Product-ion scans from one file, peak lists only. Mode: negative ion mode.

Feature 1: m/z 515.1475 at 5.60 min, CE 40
mz,intensity
79.957,8
80.965,12
132.045,3
170.861,3
212.002,100

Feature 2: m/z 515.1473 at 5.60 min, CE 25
mz,intensity
212.002,100
301.899,2

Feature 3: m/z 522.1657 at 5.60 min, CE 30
mz,intensity
96.959,100
422.714,2
423.715,2
424.714,13
441.717,5

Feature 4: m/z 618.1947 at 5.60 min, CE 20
mz,intensity
96.959,3
113.023,13
145.061,2
175.023,8
279.098,26
280.101,2
338.087,100
339.091,10

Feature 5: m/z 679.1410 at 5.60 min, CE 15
mz,intensity
212.002,100
291.959,9

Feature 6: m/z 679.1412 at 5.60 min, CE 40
mz,intensity
79.957,5
80.965,9
136.923,3
212.002,100
213.006,3
213.998,3
267.960,5
268.964,3
269.955,2
271.953,3

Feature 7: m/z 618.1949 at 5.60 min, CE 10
mz,intensity
279.098,22
338.087,100
339.091,10

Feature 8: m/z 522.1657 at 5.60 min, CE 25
mz,intensity
96.959,100
424.714,5

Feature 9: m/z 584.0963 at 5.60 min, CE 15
mz,intensity
212.002,100
371.085,3

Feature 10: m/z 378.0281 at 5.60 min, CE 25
mz,intensity
178.073,2
212.002,100
233.984,4
310.116,22

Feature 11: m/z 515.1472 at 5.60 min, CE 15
mz,intensity
212.002,100

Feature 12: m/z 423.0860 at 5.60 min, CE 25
mz,intensity
212.002,3
242.013,100
316.051,3

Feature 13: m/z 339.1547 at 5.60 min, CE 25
mz,intensity
74.025,13
99.045,6
111.008,2
158.082,100
214.040,7
296.082,14
339.154,4

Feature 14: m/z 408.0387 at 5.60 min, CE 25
mz,intensity
242.013,100

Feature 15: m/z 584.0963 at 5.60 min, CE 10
mz,intensity
212.002,100
371.085,3
584.095,5

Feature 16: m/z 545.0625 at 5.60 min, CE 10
mz,intensity
242.013,5
369.029,15
465.104,3
545.061,100

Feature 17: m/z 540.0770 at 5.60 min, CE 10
mz,intensity
212.002,100
540.077,4

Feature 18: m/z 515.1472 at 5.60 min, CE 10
mz,intensity
212.002,100
515.145,5

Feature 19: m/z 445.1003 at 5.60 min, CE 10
mz,intensity
96.960,13
113.023,2
175.024,1
193.035,2
248.847,1
250.846,1
345.806,3
346.814,9
347.763,2
347.801,9
354.820,1
417.734,1
445.099,100

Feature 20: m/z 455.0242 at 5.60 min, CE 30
mz,intensity
79.957,3
80.965,2
111.009,2
162.056,5
212.003,28
213.006,4
214.040,5
242.013,100
279.018,5

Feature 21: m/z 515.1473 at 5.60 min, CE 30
mz,intensity
80.965,2
212.002,100

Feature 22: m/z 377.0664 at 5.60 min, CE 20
mz,intensity
96.959,100

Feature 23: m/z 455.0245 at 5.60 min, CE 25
mz,intensity
162.056,2
212.002,28
213.006,4
214.040,3
219.051,2
220.055,2
242.013,100
279.018,6

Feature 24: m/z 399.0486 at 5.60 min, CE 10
mz,intensity
96.960,8
279.098,4
399.048,100

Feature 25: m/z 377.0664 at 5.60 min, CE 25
mz,intensity
96.959,100

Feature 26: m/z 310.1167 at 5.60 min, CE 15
mz,intensity
178.074,7
242.013,2
310.116,100

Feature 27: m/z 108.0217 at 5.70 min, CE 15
mz,intensity
80.027,1
108.022,100

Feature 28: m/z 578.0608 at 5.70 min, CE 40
mz,intensity
79.957,7
80.965,11
132.045,3
212.002,100
233.984,3

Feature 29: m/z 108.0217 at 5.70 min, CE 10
mz,intensity
108.022,100
108.045,3

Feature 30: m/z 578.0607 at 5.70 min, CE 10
mz,intensity
212.002,41
242.013,1
402.027,42
410.017,7
578.059,100

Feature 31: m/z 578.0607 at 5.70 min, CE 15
mz,intensity
212.002,100
233.984,4
402.027,58
410.017,11
578.059,23

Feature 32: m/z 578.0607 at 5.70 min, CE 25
mz,intensity
212.002,100
233.984,5
402.027,5

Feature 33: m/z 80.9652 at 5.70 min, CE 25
mz,intensity
63.962,1
80.965,100

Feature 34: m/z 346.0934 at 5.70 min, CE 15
mz,intensity
310.116,100
328.152,6

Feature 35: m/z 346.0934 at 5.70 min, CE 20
mz,intensity
178.073,2
267.099,2
284.125,2
310.116,100
311.125,2
328.152,3

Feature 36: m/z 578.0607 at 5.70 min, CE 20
mz,intensity
212.002,100
233.984,5
402.027,21
410.017,4
578.060,2

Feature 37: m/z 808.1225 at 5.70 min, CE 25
mz,intensity
212.002,100
267.960,4

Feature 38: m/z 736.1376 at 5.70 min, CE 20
mz,intensity
212.002,100
291.960,3

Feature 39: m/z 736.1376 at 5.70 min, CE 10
mz,intensity
212.002,100
291.959,20
425.012,19
523.126,3

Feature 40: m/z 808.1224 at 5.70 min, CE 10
mz,intensity
212.002,100
291.960,5
425.012,5
595.110,24

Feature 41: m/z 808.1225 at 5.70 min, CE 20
mz,intensity
212.002,100

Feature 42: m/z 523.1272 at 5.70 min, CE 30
mz,intensity
79.957,2
80.965,3
212.002,100

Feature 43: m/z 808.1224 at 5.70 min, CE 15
mz,intensity
212.002,100

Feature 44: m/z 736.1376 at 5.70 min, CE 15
mz,intensity
212.002,100
291.959,9

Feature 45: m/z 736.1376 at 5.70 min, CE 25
mz,intensity
212.002,100

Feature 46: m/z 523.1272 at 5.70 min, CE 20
mz,intensity
212.002,100

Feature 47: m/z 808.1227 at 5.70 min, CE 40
mz,intensity
79.957,6
80.965,10
132.045,2
136.923,4
212.002,100
267.960,6
268.964,2

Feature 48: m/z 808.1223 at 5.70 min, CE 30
mz,intensity
212.002,100
267.960,7
268.964,2

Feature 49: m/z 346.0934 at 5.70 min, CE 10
mz,intensity
310.116,100
328.152,4
346.093,6

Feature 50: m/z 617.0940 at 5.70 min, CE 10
mz,intensity
212.002,12
213.005,1
382.100,8
617.092,100

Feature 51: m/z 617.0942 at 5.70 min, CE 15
mz,intensity
212.002,45
382.101,100
617.092,97

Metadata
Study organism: Homo sapiens
Study: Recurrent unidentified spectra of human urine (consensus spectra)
